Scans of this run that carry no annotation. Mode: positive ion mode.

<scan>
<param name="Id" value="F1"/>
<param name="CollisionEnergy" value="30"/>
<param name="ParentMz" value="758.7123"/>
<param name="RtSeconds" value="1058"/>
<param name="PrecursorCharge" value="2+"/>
<mz_values>108.112 167.055 184.073 189.128 206.933 221.971 299.061 302.799 359.028 384.325 386.341 414.753 635.398 877.675 888.709 909.121 1195.388 1225.156 1394.405</mz_values>
<intensity_values>23 20 100 18 17 20 58 63 35 58 25 17 20 19 19 20 21 19 20</intensity_values>
</scan>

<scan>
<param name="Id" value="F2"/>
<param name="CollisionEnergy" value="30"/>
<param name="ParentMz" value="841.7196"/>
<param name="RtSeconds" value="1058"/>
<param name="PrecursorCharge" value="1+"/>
<mz_values>61.966 89.116 122.948 153.858 162.157 184.073 216.006 236.797 284.321 302.790 328.764 356.828 421.359 446.914 578.138 701.743</mz_values>
<intensity_values>5 5 5 5 5 100 5 5 6 22 5 5 5 5 6 9</intensity_values>
</scan>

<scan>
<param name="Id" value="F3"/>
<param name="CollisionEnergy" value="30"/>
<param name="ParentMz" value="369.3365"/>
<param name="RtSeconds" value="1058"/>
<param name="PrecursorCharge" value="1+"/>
<mz_values>57.070 71.086 85.102 95.086 97.895 103.037 130.861 183.135 211.960 302.796 338.385 356.296 369.335</mz_values>
<intensity_values>84 67 94 55 46 40 45 46 55 48 46 50 100</intensity_values>
</scan>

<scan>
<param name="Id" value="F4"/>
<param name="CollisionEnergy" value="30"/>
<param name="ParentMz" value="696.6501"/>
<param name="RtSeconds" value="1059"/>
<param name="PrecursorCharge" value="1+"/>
<mz_values>184.197 191.080 302.788 426.034 428.428 503.270</mz_values>
<intensity_values>23 22 100 26 25 27</intensity_values>
</scan>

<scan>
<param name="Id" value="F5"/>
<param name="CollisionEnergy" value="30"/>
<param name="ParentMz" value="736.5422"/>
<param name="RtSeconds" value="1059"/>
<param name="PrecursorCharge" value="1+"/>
<mz_values>64.930 67.062 74.097 80.897 94.932 147.085 151.191 192.055 302.783 302.803 466.030 701.566</mz_values>
<intensity_values>18 22 100 22 19 21 18 18 34 32 23 38</intensity_values>
</scan>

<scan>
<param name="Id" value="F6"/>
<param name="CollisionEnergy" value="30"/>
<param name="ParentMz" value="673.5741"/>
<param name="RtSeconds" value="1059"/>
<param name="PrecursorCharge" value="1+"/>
<mz_values>78.943 174.131 198.852 216.231 233.232 234.136 302.797 365.344 673.571</mz_values>
<intensity_values>27 29 30 32 29 31 100 28 69</intensity_values>
</scan>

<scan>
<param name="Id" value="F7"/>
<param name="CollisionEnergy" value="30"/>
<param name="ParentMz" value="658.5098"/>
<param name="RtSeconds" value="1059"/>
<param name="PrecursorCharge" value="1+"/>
<mz_values>89.060 114.052 133.086 145.979 153.104 258.779 280.300 292.299 302.783 302.804 310.310 358.308 427.881 478.184 532.082</mz_values>
<intensity_values>13 4 9 3 4 5 11 100 14 8 15 5 4 4 5</intensity_values>
</scan>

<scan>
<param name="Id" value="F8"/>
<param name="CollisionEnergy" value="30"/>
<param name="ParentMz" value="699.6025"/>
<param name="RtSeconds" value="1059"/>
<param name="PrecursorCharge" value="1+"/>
<mz_values>105.070 150.915 295.709 298.052 302.796 384.325 400.318 472.579</mz_values>
<intensity_values>37 22 21 20 100 92 40 22</intensity_values>
</scan>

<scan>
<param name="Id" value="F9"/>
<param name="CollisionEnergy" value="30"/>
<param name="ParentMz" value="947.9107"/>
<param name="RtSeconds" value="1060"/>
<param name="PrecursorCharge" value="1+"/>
<mz_values>94.980 100.112 302.794 356.022 364.355 381.383 599.141 641.093 645.632 656.585 702.137 771.647</mz_values>
<intensity_values>15 23 55 14 20 100 16 14 30 15 18 14</intensity_values>
</scan>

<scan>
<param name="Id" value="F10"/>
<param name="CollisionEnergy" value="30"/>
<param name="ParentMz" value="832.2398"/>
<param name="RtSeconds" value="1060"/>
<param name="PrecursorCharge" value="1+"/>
<mz_values>65.066 72.888 184.073 278.810 299.060 302.783 302.804 355.069 399.400 458.929 499.209 602.740 701.178 729.930 749.756 762.071 772.635</mz_values>
<intensity_values>33 32 70 34 72 100 69 77 40 37 34 37 49 36 41 43 41</intensity_values>
</scan>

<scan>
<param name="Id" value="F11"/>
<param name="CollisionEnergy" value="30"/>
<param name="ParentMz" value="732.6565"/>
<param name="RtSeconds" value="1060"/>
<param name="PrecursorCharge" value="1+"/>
<mz_values>89.060 107.079 154.980 184.073 197.917 231.949 288.074 336.926 384.326 387.344 401.351 497.810 569.357</mz_values>
<intensity_values>23 10 12 100 12 10 10 13 50 23 15 12 12</intensity_values>
</scan>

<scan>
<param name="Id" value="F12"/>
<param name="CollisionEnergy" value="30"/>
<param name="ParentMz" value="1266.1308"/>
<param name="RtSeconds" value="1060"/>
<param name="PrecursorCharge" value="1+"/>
<mz_values>88.940 105.070 117.070 131.085 302.781 302.803 311.709 336.415 355.299 367.298 384.325 401.352 665.592 686.984 710.947 711.005 795.142 882.370 1004.042 1097.179 1206.791</mz_values>
<intensity_values>2 5 4 4 8 11 3 3 10 5 100 33 4 2 4 5 3 3 3 4 3</intensity_values>
</scan>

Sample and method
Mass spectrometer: Thermo Q Exactive HF-X Orbitrap
Study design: Hep3B liver cells expressing wild type or I148M mutant PNPLA3 were grown with or without oleic acid to study effects on the cellular lipidome. The design crosses genotype with oleic acid supplementation, with three biological replicates and technical injections each.
Run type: pooled QC
Method: data-dependent MS2, positive mode
Sample: chromatography: Reversed phase; Thermo Accucore C30 (150 x 2.1mm,2.6um); material: Hep3B Cells
Dataset: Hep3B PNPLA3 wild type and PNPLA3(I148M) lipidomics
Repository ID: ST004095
